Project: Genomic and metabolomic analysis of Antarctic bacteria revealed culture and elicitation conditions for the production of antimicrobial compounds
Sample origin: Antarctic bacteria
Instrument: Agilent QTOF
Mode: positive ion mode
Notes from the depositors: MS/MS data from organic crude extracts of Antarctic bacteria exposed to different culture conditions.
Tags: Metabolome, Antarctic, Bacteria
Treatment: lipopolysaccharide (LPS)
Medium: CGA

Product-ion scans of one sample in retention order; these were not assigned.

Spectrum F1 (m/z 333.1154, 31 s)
# LARGE (above 50% of base peak)
55.934 / 56.965 / 60.958 / 60.986 / 70.959 / 72.935 / 82.959 / 98.061 / 108.996
# MEDIUM (15-50%)
82.982 / 86.995 / 99.002 / 107.073 / 111.010 / 121.027 / 161.024
# SMALL (below 15%)
54.987 / 84.959 / 96.994 / 98.090

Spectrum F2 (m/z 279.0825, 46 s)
# LARGE (above 50% of base peak)
56.935 / 67.022 / 70.934 / 72.929 / 94.028 / 118.026
# MEDIUM (15-50%)
52.996 / 53.036 / 54.028 / 55.928 / 60.981 / 63.012 / 65.029 / 69.037 / 70.946 / 77.032 / 82.970 / 93.034 / 98.900 / 103.042 / 108.042 / 108.896 / 116.036 / 117.020 / 118.943 / 119.023 / 123.001 / 136.049 / 160.055 / 167.047 / 193.048
# SMALL (below 15%)
53.936 / 80.934 / 98.959 / 128.037 / 135.850

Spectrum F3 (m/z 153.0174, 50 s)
# LARGE (above 50% of base peak)
50.015 / 51.023 / 53.002
# MEDIUM (15-50%)
55.934 / 70.065 / 139.905
# SMALL (below 15%)
52.031 / 55.018 / 93.056

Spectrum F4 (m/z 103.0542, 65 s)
# LARGE (above 50% of base peak)
50.009 / 51.017
# SMALL (below 15%)
52.019 / 61.002 / 72.999 / 74.004 / 75.003

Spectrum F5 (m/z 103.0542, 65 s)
# LARGE (above 50% of base peak)
50.009
# MEDIUM (15-50%)
51.016
# SMALL (below 15%)
52.020 / 61.000 / 62.005 / 63.013 / 72.998 / 74.009 / 75.011

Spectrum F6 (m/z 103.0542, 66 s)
# LARGE (above 50% of base peak)
50.009
# MEDIUM (15-50%)
51.017 / 74.007
# SMALL (below 15%)
72.999 / 84.997

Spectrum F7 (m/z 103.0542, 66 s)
# LARGE (above 50% of base peak)
50.009
# SMALL (below 15%)
51.017 / 61.000 / 62.009 / 63.016 / 74.007

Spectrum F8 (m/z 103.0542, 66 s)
# LARGE (above 50% of base peak)
50.009
# MEDIUM (15-50%)
51.017 / 74.005
# SMALL (below 15%)
51.005 / 60.997 / 72.999

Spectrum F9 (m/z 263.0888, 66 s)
# LARGE (above 50% of base peak)
72.929 / 103.041
# MEDIUM (15-50%)
51.016 / 54.028 / 56.933 / 68.039 / 70.947 / 77.029 / 78.022 / 91.043 / 97.901 / 102.032 / 152.043 / 153.041 / 166.028 / 188.022
# SMALL (below 15%)
56.044 / 70.931 / 89.025 / 115.039 / 128.034 / 131.060 / 203.048

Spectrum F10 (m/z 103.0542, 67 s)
# LARGE (above 50% of base peak)
50.009 / 51.017
# MEDIUM (15-50%)
61.001 / 62.009
# SMALL (below 15%)
52.020 / 72.999 / 75.011

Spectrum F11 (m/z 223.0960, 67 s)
# LARGE (above 50% of base peak)
51.016 / 77.030
# MEDIUM (15-50%)
56.958 / 65.031 / 91.043 / 103.042
# SMALL (below 15%)
50.009 / 55.012 / 58.058 / 63.016 / 78.032 / 79.035 / 79.046 / 80.048 / 104.038 / 105.047 / 115.043 / 117.030 / 117.042 / 131.048 / 151.033 / 157.051 / 165.037 / 166.041 / 168.044 / 181.055 / 192.053

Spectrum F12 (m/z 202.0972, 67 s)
# LARGE (above 50% of base peak)
55.022 / 77.030
# MEDIUM (15-50%)
51.017 / 65.030 / 78.031 / 89.026 / 92.016 / 103.041
# SMALL (below 15%)
52.013 / 53.009 / 53.031 / 54.028 / 56.032 / 65.005 / 66.033 / 67.010 / 68.041 / 74.007 / 79.021 / 84.996 / 91.043 / 102.035 / 104.040 / 115.038 / 127.040 / 128.039 / 139.032
